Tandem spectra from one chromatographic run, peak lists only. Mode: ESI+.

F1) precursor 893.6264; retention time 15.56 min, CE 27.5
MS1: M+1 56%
peak_mz Int.
86.097 24.8
91.950 57.7
158.886 11.2
167.982 13.3
184.074 100.0
205.832 12.5
486.169 14.7
652.599 53.5
776.582 36.3
835.669 16.9

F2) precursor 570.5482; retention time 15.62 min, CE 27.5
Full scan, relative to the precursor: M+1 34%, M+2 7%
peak_mz Int.
57.070 82.0
71.086 75.9
81.070 54.1
83.086 49.8
85.101 58.3
91.949 54.1
91.954 31.8
95.086 82.9
109.102 31.3
121.102 38.8
135.117 28.0
193.920 26.4
225.223 33.5
280.854 28.7
365.006 34.4
520.627 27.4
570.548 100.0

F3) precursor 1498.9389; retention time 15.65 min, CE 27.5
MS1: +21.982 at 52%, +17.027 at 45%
peak_mz Int.
126.055 29.2
138.055 27.0
144.066 12.8
166.932 12.3
168.066 11.0
186.077 38.5
204.087 100.0
232.293 11.3
252.271 14.3
264.269 80.1
280.839 13.9
290.086 13.2
599.767 13.9
618.430 12.7
646.651 16.6
665.690 13.7
712.263 11.8
886.106 14.5
1061.468 14.4

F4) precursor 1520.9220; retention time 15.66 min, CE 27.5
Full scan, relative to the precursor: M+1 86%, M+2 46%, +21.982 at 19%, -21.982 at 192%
peak_mz Int.
510.488 5.7
655.919 6.3
883.275 6.1
1213.834 100.0

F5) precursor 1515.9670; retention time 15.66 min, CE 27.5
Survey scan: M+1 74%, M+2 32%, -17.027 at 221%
peak_mz Int.
126.055 23.8
151.003 13.0
160.476 13.8
186.077 33.0
204.087 100.0
208.200 15.5
264.269 58.7
357.071 14.4
425.632 14.4
475.838 15.3

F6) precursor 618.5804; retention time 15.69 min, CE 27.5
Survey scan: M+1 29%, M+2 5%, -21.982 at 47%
peak_mz Int.
91.951 30.1
170.045 6.9
593.884 8.5
618.582 100.0

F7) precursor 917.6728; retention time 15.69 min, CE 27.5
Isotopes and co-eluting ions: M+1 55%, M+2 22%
peak_mz Int.
76.968 18.8
86.097 34.9
91.953 90.5
103.089 17.6
130.882 16.7
146.983 36.5
220.932 19.6
326.776 22.2
490.092 19.2
652.599 26.3
666.618 100.0
730.749 22.2
790.605 43.5
843.538 22.2

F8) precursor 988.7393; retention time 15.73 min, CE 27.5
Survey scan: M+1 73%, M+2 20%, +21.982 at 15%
peak_mz Int.
91.951 70.7
219.175 31.2
255.992 17.9
341.306 100.0
445.489 18.1
487.246 21.2
629.548 99.1
852.571 22.2

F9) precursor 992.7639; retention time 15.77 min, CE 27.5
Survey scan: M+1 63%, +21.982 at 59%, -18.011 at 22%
peak_mz Int.
91.952 69.1
109.078 15.0
144.143 14.0
198.821 13.8
264.270 22.6
282.280 42.4
300.292 23.9
318.301 20.6
627.216 13.0
650.648 100.0

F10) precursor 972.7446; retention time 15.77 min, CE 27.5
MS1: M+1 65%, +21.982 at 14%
peak_mz Int.
71.086 95.7
85.101 81.7
91.949 100.0
91.955 49.1
133.087 31.5
219.175 61.1
309.281 32.0
370.391 29.3
386.727 28.6
508.382 30.2
613.558 86.8
653.603 93.4
733.750 34.4
931.346 36.3

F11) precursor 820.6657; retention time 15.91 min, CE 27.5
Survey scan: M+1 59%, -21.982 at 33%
peak_mz Int.
91.950 17.5
112.861 3.7
131.147 3.9
184.074 28.7
185.078 3.9
410.020 4.2
410.943 4.7
442.207 4.5
451.672 4.7
474.251 4.2
503.324 4.1
675.089 4.1
734.835 4.3
769.828 4.4
820.666 100.0

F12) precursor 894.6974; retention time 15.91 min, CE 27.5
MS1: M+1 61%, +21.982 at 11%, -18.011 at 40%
peak_mz Int.
86.097 6.2
91.948 7.9
91.954 9.4
122.146 3.8
146.910 4.8
146.983 6.2
184.074 100.0
309.279 4.9
481.589 4.4
643.614 6.8
811.959 4.7
826.565 5.9

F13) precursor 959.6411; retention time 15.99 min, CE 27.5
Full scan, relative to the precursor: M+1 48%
peak_mz Int.
84.954 3.3
86.097 19.5
91.954 7.0
146.982 12.7
526.563 3.2
640.602 100.0
764.470 6.0
764.595 66.9
823.673 18.1

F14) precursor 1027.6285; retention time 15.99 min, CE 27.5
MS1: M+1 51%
peak_mz Int.
82.101 3.4
84.955 6.2
86.097 15.6
91.952 15.6
146.982 7.5
228.043 4.2
480.891 4.0
631.053 5.1
640.602 82.2
764.596 100.0
767.461 4.8
823.668 36.9

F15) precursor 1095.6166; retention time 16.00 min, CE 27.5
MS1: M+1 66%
peak_mz Int.
84.955 7.0
86.097 21.2
91.953 24.5
96.021 5.5
108.135 7.0
146.983 9.4
309.279 8.9
640.601 83.9
764.596 100.0
801.245 6.6
823.667 36.2
826.647 7.8
844.863 6.3
1046.693 7.7

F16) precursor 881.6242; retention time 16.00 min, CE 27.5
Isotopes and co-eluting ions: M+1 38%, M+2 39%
peak_mz Int.
76.966 7.0
86.097 18.1
91.948 16.9
91.954 20.9
146.983 21.8
184.073 21.0
640.602 100.0
764.597 72.0
790.722 8.5
823.659 23.2
848.210 9.7

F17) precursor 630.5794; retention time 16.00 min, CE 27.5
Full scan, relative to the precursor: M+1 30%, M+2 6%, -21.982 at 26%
peak_mz Int.
55.902 4.6
91.952 29.3
262.254 17.2
541.386 6.3
630.583 100.0

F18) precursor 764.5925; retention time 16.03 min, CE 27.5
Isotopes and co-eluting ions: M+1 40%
peak_mz Int.
60.945 11.5
91.952 62.5
146.982 46.1
225.742 15.6
228.072 16.6
460.132 14.3
469.531 16.3
536.863 15.3
542.918 14.8
640.604 100.0
641.398 13.7

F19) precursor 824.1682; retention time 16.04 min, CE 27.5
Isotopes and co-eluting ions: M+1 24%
peak_mz Int.
86.097 34.3
91.949 4.1
146.982 33.8
600.607 4.1
640.602 100.0
641.606 30.6
764.595 31.6
765.601 13.9

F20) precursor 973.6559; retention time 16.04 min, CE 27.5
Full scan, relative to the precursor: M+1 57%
peak_mz Int.
86.097 23.2
91.952 69.7
139.927 14.7
146.983 21.8
364.287 14.4
640.601 100.0
764.599 62.6
823.671 14.9

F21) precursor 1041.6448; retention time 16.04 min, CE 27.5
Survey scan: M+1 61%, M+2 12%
peak_mz Int.
86.097 18.4
91.949 27.9
91.954 26.6
141.182 18.8
158.106 17.9
246.162 18.6
317.875 17.6
330.752 17.6
406.338 21.5
529.216 23.5
640.600 89.6
764.603 100.0
823.664 58.1
932.964 24.4
1017.444 24.1

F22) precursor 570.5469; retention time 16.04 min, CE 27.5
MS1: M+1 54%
peak_mz Int.
51.972 19.3
52.079 22.7
57.070 58.8
67.055 25.7
69.070 21.4
71.086 32.4
79.075 23.0
81.070 43.8
83.086 40.9
85.101 29.2
91.952 28.8
95.086 76.3
109.102 48.8
143.812 24.8
228.750 21.5
440.502 22.2
570.549 100.0

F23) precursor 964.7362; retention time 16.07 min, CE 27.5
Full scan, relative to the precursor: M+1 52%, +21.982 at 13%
peak_mz Int.
91.952 65.5
112.967 14.0
145.036 11.3
168.111 11.7
219.175 16.6
372.898 12.7
460.930 15.6
605.555 100.0
641.609 17.2

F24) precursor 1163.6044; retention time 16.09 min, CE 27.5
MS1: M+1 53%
peak_mz Int.
86.097 24.1
91.951 89.0
507.346 16.4
616.416 17.0
617.173 14.3
640.600 80.6
764.597 100.0
800.475 14.6
823.677 62.0

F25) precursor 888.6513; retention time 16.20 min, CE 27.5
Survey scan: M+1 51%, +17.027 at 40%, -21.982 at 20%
peak_mz Int.
91.951 61.6
214.128 14.6
779.538 15.3
820.668 100.0

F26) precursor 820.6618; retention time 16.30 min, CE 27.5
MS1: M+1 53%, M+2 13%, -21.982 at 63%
peak_mz Int.
91.954 2.1
148.945 0.6
184.075 2.4
577.301 0.7
793.704 0.8
820.666 100.0

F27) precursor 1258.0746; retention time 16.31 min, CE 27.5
peak_mz Int.
91.951 86.0
94.933 20.4
117.840 26.0
178.830 25.4
186.989 21.6
331.077 27.0
338.002 25.5
363.031 24.7
439.384 38.5
451.327 24.5
661.536 85.9
662.540 100.0
705.151 32.2

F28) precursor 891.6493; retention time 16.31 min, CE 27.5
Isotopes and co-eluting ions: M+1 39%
peak_mz Int.
86.097 31.9
91.949 42.1
148.167 13.2
581.735 15.2
626.998 17.8
640.606 100.0
764.591 68.8
823.666 20.6

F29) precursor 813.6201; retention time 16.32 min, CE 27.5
peak_mz Int.
86.097 3.7
184.074 100.0

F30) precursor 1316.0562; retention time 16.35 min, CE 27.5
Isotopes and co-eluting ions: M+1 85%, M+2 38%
peak_mz Int.
91.951 100.0
95.149 29.3
99.553 28.2
378.284 32.2
1241.625 38.2

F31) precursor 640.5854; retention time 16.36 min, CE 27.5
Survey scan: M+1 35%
peak_mz Int.
91.951 100.0
130.019 28.8
154.049 32.0
178.162 31.1
213.967 30.0
562.193 33.4

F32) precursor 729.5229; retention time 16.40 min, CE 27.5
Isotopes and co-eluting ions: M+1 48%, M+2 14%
peak_mz Int.
90.977 13.5
91.952 46.5
109.101 7.7
116.997 6.4
121.035 5.7
121.995 6.7
229.211 7.1
322.792 6.4
433.335 10.2
439.379 40.9
461.361 28.1
661.539 100.0

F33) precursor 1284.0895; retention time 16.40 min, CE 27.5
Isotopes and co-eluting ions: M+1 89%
peak_mz Int.
91.952 21.5
175.208 5.8
183.174 7.1
289.020 5.9
292.814 6.1
329.177 5.6
439.379 22.6
461.361 18.2
588.053 5.8
645.542 46.5
661.540 100.0
779.748 6.3
834.175 6.3
1023.353 6.2
1035.703 7.3

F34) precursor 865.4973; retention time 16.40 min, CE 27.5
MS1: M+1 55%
peak_mz Int.
90.977 54.4
91.948 100.0
91.955 77.3
158.965 53.8
184.075 57.7
299.911 32.1
340.264 31.6

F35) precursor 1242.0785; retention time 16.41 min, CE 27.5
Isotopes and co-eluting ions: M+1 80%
peak_mz Int.
91.949 71.4
91.955 41.7
168.050 17.4
351.835 21.9
439.381 26.7
461.360 19.5
542.560 18.7
603.534 46.7
661.541 100.0
779.400 22.7
841.120 19.2
939.673 19.3

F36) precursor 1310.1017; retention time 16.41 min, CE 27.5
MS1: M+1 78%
peak_mz Int.
91.948 33.3
91.954 41.3
108.998 19.4
505.413 21.2
661.543 100.0
670.616 93.2
671.609 78.3
881.556 21.7
941.304 23.2

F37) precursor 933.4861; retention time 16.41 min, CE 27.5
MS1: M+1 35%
peak_mz Int.
90.977 18.3
91.952 100.0
158.964 29.9
225.974 12.5
226.115 11.2
226.952 47.6
367.059 13.5
718.454 14.8

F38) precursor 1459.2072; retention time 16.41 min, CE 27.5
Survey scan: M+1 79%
peak_mz Int.
267.762 12.2
290.899 13.1
504.267 12.7
681.576 12.9
820.665 100.0

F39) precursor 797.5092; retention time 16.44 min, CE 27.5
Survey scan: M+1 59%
peak_mz Int.
56.392 24.5
84.163 26.6
91.952 100.0
152.321 32.6
153.559 29.5
178.368 35.1
184.074 50.0
235.642 31.2
280.514 30.1
286.378 32.0

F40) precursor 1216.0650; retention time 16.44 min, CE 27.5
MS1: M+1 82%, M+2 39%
peak_mz Int.
91.950 19.8
91.955 7.9
195.059 7.5
235.016 8.9
283.063 8.1
342.246 8.5
439.379 17.6
461.358 9.1
520.001 8.9
577.514 42.8
661.540 100.0

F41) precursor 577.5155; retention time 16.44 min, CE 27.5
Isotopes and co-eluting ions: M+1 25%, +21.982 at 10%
peak_mz Int.
91.949 18.8
91.955 12.1
93.037 8.9
357.364 7.7
406.013 9.7
425.915 8.2
531.163 8.9
534.413 9.2
577.516 100.0

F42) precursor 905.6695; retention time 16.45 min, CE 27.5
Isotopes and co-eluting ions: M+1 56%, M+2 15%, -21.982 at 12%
peak_mz Int.
86.097 27.0
91.950 27.6
146.983 25.5
184.074 27.8
471.446 12.1
654.619 100.0
778.617 71.3
837.682 12.7
867.046 11.5

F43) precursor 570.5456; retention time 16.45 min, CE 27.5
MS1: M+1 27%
peak_mz Int.
57.070 36.5
64.023 34.5
64.890 32.0
67.055 55.0
69.070 39.0
71.086 94.0
81.070 77.6
83.086 40.3
85.101 67.8
91.954 46.7
95.086 92.8
101.102 37.9
144.935 36.6
570.546 100.0

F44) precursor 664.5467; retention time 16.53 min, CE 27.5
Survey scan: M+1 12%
peak_mz Int.
91.952 54.6
125.104 32.0
168.058 29.0
496.267 100.0
552.330 54.7
561.364 31.8
664.546 87.0

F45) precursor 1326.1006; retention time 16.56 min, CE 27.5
peak_mz Int.
91.952 33.0
126.956 6.7
128.083 7.5
207.050 7.0
378.467 7.7
383.317 13.5
534.684 7.2
622.985 7.8
661.540 41.7
687.555 100.0
871.167 8.5
893.957 7.8
1123.528 7.6
1276.373 10.0

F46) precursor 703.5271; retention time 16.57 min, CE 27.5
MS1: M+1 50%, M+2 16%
peak_mz Int.
91.954 83.8
153.954 31.1
184.074 100.0
376.837 34.5
425.464 34.4
440.758 47.1
511.026 33.4
662.543 67.6

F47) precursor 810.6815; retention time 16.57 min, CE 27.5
peak_mz Int.
86.097 7.4
91.951 7.0
146.982 9.1
184.074 100.0
252.269 12.6
264.269 75.7
266.312 3.3
419.353 4.2
627.523 4.2
630.613 6.2
632.625 3.1
648.628 3.6

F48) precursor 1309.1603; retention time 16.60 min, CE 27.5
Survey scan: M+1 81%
peak_mz Int.
91.949 6.6
91.955 3.7
661.537 8.1
670.613 100.0

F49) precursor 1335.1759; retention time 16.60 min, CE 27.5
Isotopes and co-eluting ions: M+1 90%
peak_mz Int.
235.092 3.3
418.055 3.6
499.191 3.7
670.613 100.0
687.558 15.7
1083.692 3.5
1305.177 3.4

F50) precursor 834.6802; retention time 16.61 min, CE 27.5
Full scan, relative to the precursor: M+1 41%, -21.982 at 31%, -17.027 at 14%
peak_mz Int.
85.893 2.9
86.097 3.7
91.950 9.5
122.000 2.8
184.074 30.2
196.170 3.1
270.911 3.4
333.868 3.2
834.683 100.0

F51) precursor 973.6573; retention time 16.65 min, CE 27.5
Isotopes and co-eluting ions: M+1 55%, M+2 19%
peak_mz Int.
86.097 25.0
91.950 14.6
146.982 15.6
459.415 3.9
606.382 3.2
627.261 3.2
654.514 4.9
654.619 100.0
778.611 53.6
837.685 16.7

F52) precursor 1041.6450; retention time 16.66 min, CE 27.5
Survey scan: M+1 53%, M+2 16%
peak_mz Int.
86.097 24.6
91.952 20.7
146.982 10.7
214.173 5.2
356.711 4.8
540.264 5.8
654.617 100.0
778.611 99.9
779.638 5.6
837.688 38.6

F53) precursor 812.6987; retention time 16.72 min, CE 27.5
peak_mz Int.
71.086 3.6
86.097 3.6
91.953 3.5
184.074 100.0
264.270 11.5

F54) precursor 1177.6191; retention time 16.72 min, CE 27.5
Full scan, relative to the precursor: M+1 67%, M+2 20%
peak_mz Int.
86.097 23.4
91.949 37.7
91.955 23.7
124.123 11.3
127.965 8.3
182.900 9.6
438.108 12.2
652.589 10.3
654.617 87.0
778.610 100.0
818.838 12.6
837.687 54.3
1163.549 13.8

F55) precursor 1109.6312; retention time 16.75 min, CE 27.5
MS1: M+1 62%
peak_mz Int.
86.097 15.3
91.948 8.6
91.953 9.5
146.982 10.3
237.112 4.9
333.895 4.7
349.060 4.6
432.116 5.4
449.203 5.3
513.531 6.2
654.617 100.0
778.610 99.8
837.684 42.3

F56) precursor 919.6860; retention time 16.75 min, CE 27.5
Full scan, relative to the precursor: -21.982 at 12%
peak_mz Int.
86.097 30.6
91.952 27.8
146.982 11.5
184.074 80.6
185.078 9.1
654.619 100.0
778.610 87.6
837.686 15.2

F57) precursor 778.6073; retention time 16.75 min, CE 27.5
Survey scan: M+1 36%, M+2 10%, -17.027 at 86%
peak_mz Int.
62.076 8.3
67.904 8.7
91.954 15.2
100.891 7.6
136.921 8.0
146.982 33.8
184.074 20.8
275.790 9.5
652.738 9.4
654.617 100.0
772.461 10.6
778.601 13.6

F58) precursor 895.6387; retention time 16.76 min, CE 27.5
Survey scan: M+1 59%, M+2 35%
peak_mz Int.
84.922 6.1
86.097 21.0
91.950 27.3
146.982 15.7
184.075 20.7
212.885 5.9
232.107 6.3
269.996 6.4
315.917 6.0
622.533 6.1
654.616 100.0
665.115 7.1
778.610 71.3
837.677 12.0

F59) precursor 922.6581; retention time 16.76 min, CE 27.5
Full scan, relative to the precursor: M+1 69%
peak_mz Int.
86.097 16.9
91.953 31.0
146.982 16.6
168.196 7.7
184.074 29.9
350.343 6.2
370.254 6.7
654.618 100.0
690.367 6.8
778.613 62.9
837.676 19.1

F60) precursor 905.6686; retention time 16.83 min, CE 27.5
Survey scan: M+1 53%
peak_mz Int.
86.097 25.3
91.951 6.0
146.982 17.2
184.074 6.2
654.618 100.0
778.611 68.3
837.686 16.9

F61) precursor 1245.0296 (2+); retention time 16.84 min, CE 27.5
peak_mz Int.
171.325 3.1
203.796 3.6
239.652 3.0
654.618 80.8
655.619 19.0
778.610 100.0
779.613 29.4
837.684 70.1
838.689 16.2

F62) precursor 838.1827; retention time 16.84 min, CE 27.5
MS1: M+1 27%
peak_mz Int.
86.097 33.6
91.952 16.5
146.982 35.6
614.626 3.0
654.618 100.0
655.623 30.7
778.611 30.2
779.613 10.0

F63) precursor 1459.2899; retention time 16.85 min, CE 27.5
peak_mz Int.
120.092 20.3
266.215 20.4
270.150 26.2
397.194 20.4
499.924 21.2
626.718 22.1
654.615 98.6
655.616 65.1
778.618 100.0
779.606 56.8
837.693 27.5
862.637 24.8

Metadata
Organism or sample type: Mus musculus
Mass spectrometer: Thermo Q Exactive Orbitrap
Run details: treatment: dimethyl fumarate; medium: linoleic acid-enriched diet; material: blood plasma; sample source: Plasma; diet: LA; chromatography: Reversed phase; Thermo Acclaim C30 (150 x 2.1mm,3um)
Project: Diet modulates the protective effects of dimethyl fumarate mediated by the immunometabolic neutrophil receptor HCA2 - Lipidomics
